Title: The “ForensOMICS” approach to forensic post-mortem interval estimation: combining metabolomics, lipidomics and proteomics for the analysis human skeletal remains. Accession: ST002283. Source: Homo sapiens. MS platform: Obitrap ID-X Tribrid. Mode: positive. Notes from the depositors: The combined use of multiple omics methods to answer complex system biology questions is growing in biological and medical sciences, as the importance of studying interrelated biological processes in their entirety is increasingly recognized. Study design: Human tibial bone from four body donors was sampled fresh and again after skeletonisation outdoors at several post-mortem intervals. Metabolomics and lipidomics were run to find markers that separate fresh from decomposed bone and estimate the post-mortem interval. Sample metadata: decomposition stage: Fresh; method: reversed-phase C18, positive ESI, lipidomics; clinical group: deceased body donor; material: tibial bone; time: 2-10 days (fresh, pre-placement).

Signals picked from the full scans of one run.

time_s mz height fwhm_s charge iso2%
307 615.4876 1.5e6 5 - -
307 1096.7932 1.4e6 4 - -
307 676.5519 1.3e6 7 1 -
307 924.1408 1.3e6 4 - -
307 1140.8198 1.2e6 4 - -
307 880.6150 1.0e6 4 - -
307 1007.7950 9.0e5 19 - -
307 817.6449 8.9e5 4 - -
307 982.7879 8.5e5 11 1 -
307 643.4074 8.2e5 4 - -
307 665.4204 7.8e5 11 - -
307 910.1247 7.6e5 2 - -
307 700.5577 7.1e5 7 - -
307 902.6293 7.0e5 6 - -
307 946.1540 6.9e5 5 2 -
307 869.6545 6.7e5 6 - -
307 716.5532 6.7e5 3 - -
307 878.6378 6.6e5 4 - -
307 581.7032 6.6e5 6 - -
307 797.4986 6.6e5 10 2 -
307 804.6039 6.4e5 8 - -
307 820.0132 6.4e5 9 - -
307 806.6149 6.2e5 6 - -
314 850.2515 1.6e6 6 1 58
315 677.5511 1.5e6 6 - -
315 878.2827 9.7e5 4 - -
315 879.2833 8.9e5 4 1 -
317 628.5510 1.2e6 16 1 -
317 627.5396 1.1e6 15 - -
319 626.5361 2.4e6 15 - -
321 670.5620 2.5e6 12 1 -
321 647.4864 1.0e6 10 1 -
321 643.5348 9.1e5 11 - -
321 637.1156 7.2e5 10 - -
321 508.3267 7.0e5 28 - -
323 642.5314 1.7e6 14 - -
323 850.6766 1.1e6 14 1 -
324 1168.8515 2.2e6 4 - -
324 1096.7939 1.5e6 4 - -
324 1140.8195 1.4e6 5 - -
324 1125.8282 1.4e6 5 1 -
324 1009.7431 1.2e6 4 - -
324 1184.8462 1.1e6 5 1 -
324 1005.7788 9.6e5 25 - -
324 922.6966 8.2e5 8 - -
324 909.7221 6.9e5 15 - -
325 981.7004 7.7e5 19 - -
325 786.6096 6.7e5 14 - -
326 472.4373 1.4e6 7 1 -
326 624.5205 9.1e5 14 - -
326 427.3793 7.3e5 7 - -
326 645.4981 6.5e5 5 - -
328 686.1832 3.8e6 12 - -
328 654.5672 3.6e6 20 1 -
328 714.2148 2.2e6 5 1 56
328 673.5012 1.9e6 16 1 -
328 848.6615 1.8e6 12 - -
328 591.4991 1.8e6 14 1 -
328 688.1821 1.7e6 12 - -
328 878.6714 1.4e6 24 1 -
328 820.6308 1.3e6 19 - -
328 888.1122 8.7e5 3 - -
328 533.4212 7.5e5 7 - -
328 666.4679 6.9e5 3 - -
332 631.4914 1.1e6 22 - -
333 687.1839 2.4e6 13 - -
333 689.1817 8.7e5 12 - -
334 607.4941 1.9e6 10 1 -
334 705.0131 1.2e6 19 - -
334 534.3879 7.6e5 24 - -
335 431.3530 3.3e6 5 1 -
335 657.5071 1.5e6 9 - -
335 1081.8017 1.3e6 5 - -
335 629.4746 1.1e6 11 - -
335 1022.7854 7.2e5 8 1 -
335 1003.7619 7.2e5 8 - -
335 617.5146 3.5e6 9 1 10
335 1124.8248 2.3e6 3 1 16
335 1008.7393 1.9e6 3 - -
335 974.7289 1.8e6 8 1 -
335 768.5987 1.5e6 20 1 -
335 1140.8197 1.5e6 3 - -
335 770.6137 1.5e6 10 - -
335 698.5898 1.4e6 13 1 -
335 924.1406 1.4e6 4 - -
335 744.5849 1.0e6 6 - -
335 1053.7705 1.0e6 6 - -
335 877.6628 1.0e6 4 - -
335 1008.8049 9.3e5 7 - -
335 779.0497 7.9e5 2 - -
335 870.6655 6.6e5 9 1 -
338 626.2160 1.2e6 6 1 40
340 578.4701 1.9e6 7 - -
340 589.4834 8.9e5 10 1 -
340 439.3834 7.2e5 47 - -
341 534.4101 1.0e6 5 - -
341 1083.7915 9.0e5 4 1 -
343 533.4136 2.2e6 7 - -
343 519.7124 6.3e5 3 - -
343 564.4301 1.2e6 4 1 -
